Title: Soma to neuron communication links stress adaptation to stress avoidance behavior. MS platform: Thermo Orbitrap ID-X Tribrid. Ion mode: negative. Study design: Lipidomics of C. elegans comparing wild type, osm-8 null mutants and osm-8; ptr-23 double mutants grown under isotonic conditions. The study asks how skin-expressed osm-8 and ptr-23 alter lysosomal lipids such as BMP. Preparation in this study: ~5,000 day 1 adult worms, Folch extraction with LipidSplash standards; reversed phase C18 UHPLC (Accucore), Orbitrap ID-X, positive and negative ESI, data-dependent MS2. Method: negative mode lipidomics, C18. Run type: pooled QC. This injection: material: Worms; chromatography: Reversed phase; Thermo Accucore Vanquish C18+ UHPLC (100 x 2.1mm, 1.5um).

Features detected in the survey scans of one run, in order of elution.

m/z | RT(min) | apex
405.1762 | 1.09 | 1.7e5
271.1549 | 1.09 | 1.5e5
425.3268 | 1.09 | 1.2e5
441.2853 | 1.09 | 1.1e5
551.2705 | 1.09 | 9.9e4
318.1637 | 1.09 | 8.8e4
383.1705 | 1.09 | 8.3e4
437.0246 | 1.09 | 7.6e4
415.1607 | 1.09 | 6.8e4
422.2308 | 1.11 | 4.4e5
473.1999 | 1.11 | 4.2e5
287.1134 | 1.11 | 3.4e5
445.0657 | 1.11 | 2.7e5
536.2359 | 1.11 | 1.7e5
313.2019 | 1.11 | 1.5e5
421.2259 | 1.11 | 1.5e5
297.2069 | 1.11 | 1.4e5
353.0909 | 1.11 | 1.4e5
383.2434 | 1.11 | 1.3e5
449.2387 | 1.11 | 1.3e5
391.0189 | 1.11 | 1.3e5
469.2285 | 1.11 | 1.1e5
289.2018 | 1.11 | 1.1e5
369.2278 | 1.11 | 1.0e5
501.2121 | 1.11 | 1.0e5
331.1912 | 1.11 | 9.9e4
413.2903 | 1.11 | 8.6e4
357.0133 | 1.11 | 8.3e4
451.2184 | 1.11 | 8.3e4
392.2002 | 1.11 | 8.1e4
470.1873 | 1.11 | 8.0e4
563.3069 | 1.11 | 7.9e4
545.2965 | 1.11 | 7.9e4
470.2312 | 1.11 | 7.7e4
587.3433 | 1.11 | 7.0e4
321.1915 | 1.11 | 6.1e4
258.1062 | 1.11 | 5.8e4
287.1862 | 1.14 | 4.4e5
416.0215 | 1.14 | 4.3e5
328.1664 | 1.14 | 3.0e5
371.1712 | 1.14 | 2.5e5
510.9888 | 1.14 | 1.8e5
508.2672 | 1.14 | 1.6e5
410.2308 | 1.14 | 1.5e5
311.1685 | 1.14 | 1.5e5
376.1874 | 1.14 | 1.5e5
253.1807 | 1.14 | 1.4e5
363.1656 | 1.14 | 1.4e5
491.2491 | 1.14 | 1.3e5
307.1913 | 1.14 | 1.2e5
429.2490 | 1.14 | 1.2e5
391.1605 | 1.14 | 1.1e5
549.2912 | 1.14 | 1.1e5
345.2279 | 1.14 | 1.1e5
339.1810 | 1.14 | 1.1e5
533.2962 | 1.14 | 1.1e5
337.2382 | 1.14 | 9.8e4
335.1710 | 1.14 | 9.6e4
291.1600 | 1.14 | 8.8e4
346.1584 | 1.14 | 8.6e4
300.1532 | 1.14 | 8.2e4
427.1970 | 1.14 | 8.0e4
443.3008 | 1.14 | 6.9e4
293.0865 | 1.16 | 3.9e5
407.1917 | 1.16 | 3.5e5
321.1705 | 1.16 | 3.1e5
333.2069 | 1.16 | 2.5e5
473.2468 | 1.16 | 2.0e5
327.2176 | 1.16 | 2.0e5
315.1811 | 1.16 | 1.9e5
429.2125 | 1.16 | 1.7e5
395.1918 | 1.16 | 1.7e5
250.1527 | 1.16 | 1.7e5
333.2281 | 1.16 | 1.5e5
369.3006 | 1.16 | 1.5e5
319.1760 | 1.16 | 1.4e5
493.2285 | 1.16 | 1.4e5
391.2337 | 1.16 | 1.4e5
443.2281 | 1.16 | 1.4e5
489.2337 | 1.16 | 1.4e5
371.2798 | 1.16 | 1.3e5
371.2436 | 1.16 | 1.3e5
325.2019 | 1.16 | 1.3e5
341.1965 | 1.16 | 1.3e5
299.0814 | 1.16 | 1.3e5
373.2228 | 1.16 | 1.3e5
531.3173 | 1.16 | 1.3e5
507.2444 | 1.16 | 1.2e5
447.2596 | 1.16 | 1.1e5
515.2858 | 1.16 | 1.1e5
431.2647 | 1.16 | 1.0e5
492.9781 | 1.16 | 1.0e5
311.2589 | 1.16 | 1.0e5
523.2751 | 1.16 | 9.9e4
413.1813 | 1.16 | 9.8e4
353.1600 | 1.16 | 9.3e4
519.2443 | 1.16 | 9.2e4
401.2540 | 1.16 | 9.1e4
265.1807 | 1.16 | 8.9e4
471.2230 | 1.16 | 8.8e4
